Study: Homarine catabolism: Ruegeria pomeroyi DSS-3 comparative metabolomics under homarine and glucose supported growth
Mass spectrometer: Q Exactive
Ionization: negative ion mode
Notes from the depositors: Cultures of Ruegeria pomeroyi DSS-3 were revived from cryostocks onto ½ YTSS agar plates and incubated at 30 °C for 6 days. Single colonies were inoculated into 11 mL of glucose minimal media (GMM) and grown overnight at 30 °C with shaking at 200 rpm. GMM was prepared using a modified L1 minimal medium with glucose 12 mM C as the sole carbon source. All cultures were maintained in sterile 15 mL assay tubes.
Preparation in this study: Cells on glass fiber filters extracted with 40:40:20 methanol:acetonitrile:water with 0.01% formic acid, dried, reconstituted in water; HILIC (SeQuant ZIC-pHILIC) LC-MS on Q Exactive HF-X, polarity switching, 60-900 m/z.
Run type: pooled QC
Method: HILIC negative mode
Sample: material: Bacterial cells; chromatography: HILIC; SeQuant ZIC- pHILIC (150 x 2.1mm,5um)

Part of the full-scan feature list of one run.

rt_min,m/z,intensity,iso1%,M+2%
17.02,96.968,1.4e5,-,-
17.02,61.017,1.2e5,-,-
17.02,118.941,7.6e4,-,-
17.03,98.948,7.9e4,-,-
17.05,81.045,3.2e5,-,-
17.06,96.968,1.6e5,-,-
17.06,162.959,8.4e4,-,-
17.06,61.016,1.2e5,-,-
17.10,91.029,2.1e5,-,-
17.10,95.979,1.5e5,-,-
17.10,95.024,6.6e4,-,-
17.10,145.051,1.5e5,-,-
17.10,65.997,6.8e4,-,-
17.10,66.008,6.0e4,-,-
17.11,61.016,1.7e5,-,-
17.11,211.912,6.0e4,-,-
17.12,61.017,1.6e5,-,-
17.12,101.059,7.6e4,-,-
17.13,80.964,1.2e5,-,-
17.15,91.029,1.7e5,-,-
17.16,101.023,6.7e4,-,-
17.17,132.056,2.0e5,-,-
17.18,61.017,1.0e5,-,-
17.19,90.970,2.9e5,-,-
17.19,91.029,2.2e5,6,-
17.19,122.035,1.1e5,-,-
17.23,61.017,1.6e5,-,-
17.23,214.081,8.7e4,-,-
17.23,90.970,3.0e5,-,-
17.24,61.001,7.2e4,-,-
17.24,61.017,1.1e5,-,-
17.25,132.056,2.2e5,-,-
17.25,130.040,7.9e4,-,-
17.26,81.045,3.1e5,-,-
17.26,76.969,2.8e5,-,-
17.26,80.964,1.4e5,-,-
17.27,101.023,5.7e4,-,-
17.28,91.021,7.5e4,-,-
17.28,132.056,2.5e5,-,-
17.28,95.979,1.4e5,-,-
17.28,134.035,1.0e5,-,-
17.28,114.933,6.1e4,-,-
17.28,145.051,1.7e5,-,-
17.28,148.051,1.2e5,-,-
17.28,107.043,6.2e4,-,-
17.28,114.018,5.9e4,-,-
17.29,61.017,9.2e4,-,-
17.30,101.023,6.9e4,-,-
17.30,90.970,2.9e5,-,-
17.32,91.029,2.6e5,-,-
17.32,98.023,1.5e5,-,-
17.32,162.066,5.5e4,-,-
17.33,90.970,2.8e5,-,-
17.33,95.979,1.5e5,-,-
17.33,214.081,7.6e4,-,-
17.35,61.016,6.9e4,-,-
17.36,90.970,3.0e5,-,-
17.36,61.017,1.9e5,-,-
17.37,81.045,2.9e5,-,-
17.37,122.035,1.1e5,-,-
17.37,107.024,9.1e4,-,-
17.39,122.035,9.1e4,-,-
17.40,96.959,3.3e5,-,-
17.42,61.017,1.3e5,-,-
17.43,61.001,8.6e4,-,-
17.44,96.959,3.2e5,-,-
17.45,61.017,1.4e5,-,-
17.45,91.029,1.9e5,-,-
17.47,90.970,3.1e5,-,-
17.47,61.016,1.1e5,-,-
17.47,101.023,6.4e4,-,-
17.47,122.035,6.1e4,-,-
17.48,96.959,3.1e5,-,-
17.48,81.045,2.9e5,-,-
17.49,132.056,2.4e5,-,-
17.51,81.044,2.7e5,-,-
17.51,132.056,2.2e5,-,-
17.52,90.970,3.0e5,-,-
17.52,61.016,1.3e5,-,-
17.53,96.959,3.3e5,-,-
17.54,81.045,3.0e5,-,-
17.56,143.915,5.9e4,-,-
17.56,118.941,5.7e4,-,-
17.57,132.056,2.5e5,-,-
17.57,105.045,1.2e5,-,-
17.57,75.007,1.4e5,-,-
17.58,61.016,1.8e5,-,-
17.59,61.017,8.4e4,-,-
17.60,156.942,8.8e4,-,-
17.61,214.081,6.6e4,-,-
17.61,124.050,7.3e4,-,-
17.61,66.008,6.7e4,-,-
17.67,81.045,3.0e5,-,-
17.67,91.029,2.5e5,7,-
17.67,95.024,8.6e4,-,-
17.67,125.034,5.7e4,-,-
17.68,61.016,1.8e5,-,-
17.68,96.959,3.1e5,-,-
17.69,61.017,2.3e5,-,-
17.69,107.043,7.0e4,-,-
